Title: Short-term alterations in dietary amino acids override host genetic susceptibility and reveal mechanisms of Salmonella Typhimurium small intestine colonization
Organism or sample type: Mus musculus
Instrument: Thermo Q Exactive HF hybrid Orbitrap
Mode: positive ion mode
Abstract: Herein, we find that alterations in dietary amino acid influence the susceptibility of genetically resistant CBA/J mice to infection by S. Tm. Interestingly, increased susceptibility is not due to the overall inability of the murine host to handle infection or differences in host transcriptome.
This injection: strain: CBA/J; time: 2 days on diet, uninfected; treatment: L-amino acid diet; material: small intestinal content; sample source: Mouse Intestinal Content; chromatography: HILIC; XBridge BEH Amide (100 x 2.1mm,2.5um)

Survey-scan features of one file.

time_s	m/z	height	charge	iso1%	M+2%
356	228.1455	3.8e5	1	11	-
357	508.2741	5.7e5	1	22	-
358	72.0808	2.7e6	-	-	-
358	165.0547	8.4e5	-	-	-
358	126.1364	1.8e6	-	-	-
358	211.1053	3.0e5	1	11	-
359	126.1365	3.2e6	-	-	-
359	282.1196	3.1e6	-	-	-
359	165.0547	1.9e6	-	-	-
359	688.3871	4.6e5	1	34	9
359	123.0440	7.6e5	-	-	-
359	226.0450	4.3e5	1	12	-
359	223.1077	4.2e5	-	-	-
359	494.8114	3.6e5	-	-	-
360	323.1824	1.4e6	1	14	-
360	92.0372	4.9e5	-	-	-
361	810.4114	9.2e5	1	46	11
361	147.0440	8.5e5	1	10	-
361	788.4295	6.9e5	1	48	-
361	405.1056	6.2e5	1	20	8
361	512.2690	4.7e5	1	28	-
361	366.0947	8.2e5	1	18	8
362	80.1313	3.4e6	-	-	-
362	183.0846	2.7e6	1	4	-
362	119.0491	9.4e5	-	-	-
362	123.0439	1.6e6	1	9	-
362	91.0545	5.4e5	1	11	-
362	95.0494	3.2e5	-	-	-
362	230.1247	1.0e6	1	10	-
363	119.0895	1.7e6	-	-	-
363	73.0841	5.0e5	-	-	-
363	158.0924	8.5e5	-	-	-
363	260.1604	7.2e5	-	-	-
363	147.0440	7.1e5	-	-	-
364	327.1548	6.1e5	1	20	-
364	859.4250	4.4e5	1	52	-
364	349.1391	1.3e6	-	-	-
364	321.1443	7.1e5	-	-	-
364	232.1179	4.8e5	-	-	-
364	518.1532	4.4e5	-	-	-
364	316.1865	3.4e5	1	16	-
364	125.1301	3.3e5	-	-	-
364	138.1026	3.1e5	-	-	-
364	229.1547	3.4e6	-	-	-
364	498.2881	5.1e5	1	28	-
364	678.3513	4.9e5	1	38	13
364	77.2625	4.0e5	-	-	-
365	297.1443	1.0e6	-	-	-
365	795.4301	7.6e5	1	45	-
365	516.2988	6.7e5	1	36	-
365	359.0611	4.5e5	1	12	-
365	372.1762	3.1e5	1	20	-
365	700.3332	4.9e5	-	-	-
365	221.0954	4.0e5	-	-	-
365	454.1582	3.2e5	1	24	-
365	337.0792	1.5e6	1	15	-
365	189.1234	9.5e5	1	11	-
365	330.2020	4.2e5	1	17	-
365	160.0968	6.5e5	1	8	-
366	158.0924	1.3e6	1	7	-
366	116.0705	3.4e6	-	-	-
366	294.1545	1.5e6	1	15	4
366	456.2813	3.1e5	-	-	-
366	271.1399	1.6e6	1	13	-
366	138.0550	5.4e5	-	-	-
366	520.2764	3.2e5	-	-	-
367	158.0924	1.4e6	-	-	-
367	495.2962	3.5e5	1	31	-
367	722.3151	4.6e5	-	-	-
367	244.0791	3.5e5	-	-	-
368	347.0946	1.4e6	1	13	-
368	174.1125	4.1e5	1	13	-
368	311.1211	3.8e5	1	24	-
368	170.1627	7.9e5	-	-	-
368	138.0550	6.6e5	-	-	-
368	92.0372	4.4e5	-	-	-
368	245.0743	4.4e5	1	8	-
369	90.9769	1.2e6	-	-	-
369	170.1627	9.5e5	-	-	-
369	72.0807	8.2e5	-	-	-
369	193.1509	2.0e6	-	-	-
369	160.0350	1.6e6	-	-	-
369	102.1278	3.9e5	-	-	-
370	165.1313	1.8e6	-	-	-
370	158.9641	1.4e6	-	-	-
370	187.1077	9.7e5	1	10	-
370	170.1627	8.6e5	-	-	-
371	117.0738	1.4e6	-	-	-
371	70.0651	8.7e5	-	-	-
371	255.0973	4.3e5	1	15	-
371	126.0219	4.3e5	-	-	-
371	171.1746	3.7e5	-	-	-
372	351.2639	5.3e5	-	-	-
372	228.0217	4.4e5	-	-	-
372	431.9839	3.4e5	1	11	-
372	241.1545	1.1e6	1	15	-
372	906.8248	8.8e5	-	-	-
373	296.0091	1.1e6	1	10	-
373	736.8564	5.6e5	-	-	-
373	804.8436	4.4e5	-	-	-
373	940.8185	3.2e5	-	-	-
373	668.8690	3.4e5	-	-	-
373	566.8883	2.8e6	1	9	-
373	702.8628	1.9e6	-	-	-
373	770.8502	1.6e6	-	-	-
373	838.8375	1.2e6	-	-	-
374	974.8122	6.1e5	1	17	-
374	1042.7996	3.3e5	-	-	-
374	160.0345	2.8e6	-	-	-
374	126.0219	2.7e6	-	-	-
374	634.8755	2.1e6	-	-	-
374	228.9556	4.3e5	-	-	-
374	872.8310	3.8e5	-	-	-
374	440.0901	1.0e6	1	21	3
374	508.0777	6.2e5	-	-	-
374	479.1010	4.9e5	1	26	-
374	509.9228	4.2e5	1	10	-
375	372.1027	2.1e6	1	20	2
375	411.1135	9.8e5	-	-	-
375	576.0649	3.0e5	1	24	-
375	237.9731	6.7e5	-	-	-
375	169.9858	2.4e6	1	3	5
375	305.9604	1.0e6	1	4	-
375	373.9478	5.3e5	-	-	-
375	74.0964	2.8e6	-	-	-
376	441.9352	4.3e5	1	10	-
376	148.0039	1.2e6	-	-	-
377	92.0372	4.3e5	-	-	-
378	74.0964	3.2e6	-	-	-
379	359.2286	3.1e5	1	20	-
379	126.0219	2.7e6	-	-	-
379	184.0581	4.0e5	-	-	-
380	92.0372	4.2e5	-	-	-
381	232.1179	5.8e5	1	14	-
381	141.0659	8.3e5	-	-	-
381	343.1263	6.7e5	1	20	-
381	695.3779	5.1e5	1	37	9
382	261.1444	4.2e5	-	-	-
383	699.2343	3.9e5	1	30	-
384	500.3552	3.5e5	1	25	-
384	141.0659	9.9e5	1	8	-
384	205.0683	2.4e6	-	-	-
385	401.2869	8.5e5	1	18	-
385	203.0525	6.0e5	-	-	-
385	497.1334	1.9e6	1	22	-
385	381.0502	5.6e5	1	18	-
385	153.1584	5.1e5	-	-	-
386	203.0526	2.8e6	-	-	-
386	116.0705	1.1e6	-	-	-
386	519.1155	8.7e5	1	25	5
386	282.1423	8.0e5	-	-	-
386	302.1110	4.1e5	1	16	-
386	280.1291	3.9e5	-	-	-
386	171.1689	2.4e6	-	-	-
386	328.1504	3.4e5	-	-	-
386	367.1439	1.2e6	1	26	7
386	290.1708	3.8e5	1	17	-
387	349.1392	7.3e5	1	18	-
387	260.1604	5.3e5	1	13	-
387	285.1014	5.1e5	-	-	-
387	294.1424	4.5e5	1	15	-
387	539.2798	3.6e5	-	-	-
387	293.1706	3.3e5	-	-	-
387	153.1584	1.3e6	-	-	-
387	312.1527	6.7e5	-	-	-
387	311.1316	1.5e6	1	6	-
387	206.0716	3.9e5	-	-	-
387	342.1294	3.7e5	-	-	-
388	339.1637	9.5e5	1	17	-
388	677.2524	6.5e5	-	-	-
388	203.0526	3.4e6	1	6	-
388	366.0947	1.0e6	1	20	-
388	321.1443	6.6e5	1	21	-
388	348.1051	5.5e5	-	-	-
388	353.1792	4.6e5	-	-	-
388	102.1278	3.9e5	-	-	-
388	325.0527	3.9e5	-	-	-
388	82.0335	3.7e5	-	-	-
388	233.1495	3.6e5	1	16	-
388	514.2303	3.3e5	-	-	-
388	317.1818	3.2e5	-	-	-
388	352.1257	4.0e5	-	-	-
389	162.0761	6.8e5	1	8	-
389	372.1762	3.7e5	-	-	-
389	303.0708	3.3e5	1	15	-
389	294.1443	4.9e5	-	-	-
389	326.1233	3.7e5	1	26	-
389	570.3243	2.5e6	1	27	6
389	268.1266	1.7e6	-	-	-
389	214.1298	5.1e5	1	12	-
390	524.2689	4.3e5	1	36	-
390	294.1639	3.1e5	-	-	-
390	244.1114	5.0e5	1	11	-
390	246.1448	8.8e5	-	-	-
391	301.1504	8.1e5	-	-	-
391	643.2680	7.4e5	-	-	-
391	294.1639	3.4e5	-	-	-
391	295.1288	3.2e5	1	19	-
391	154.1617	4.2e5	-	-	-
391	147.1207	3.7e5	-	-	-
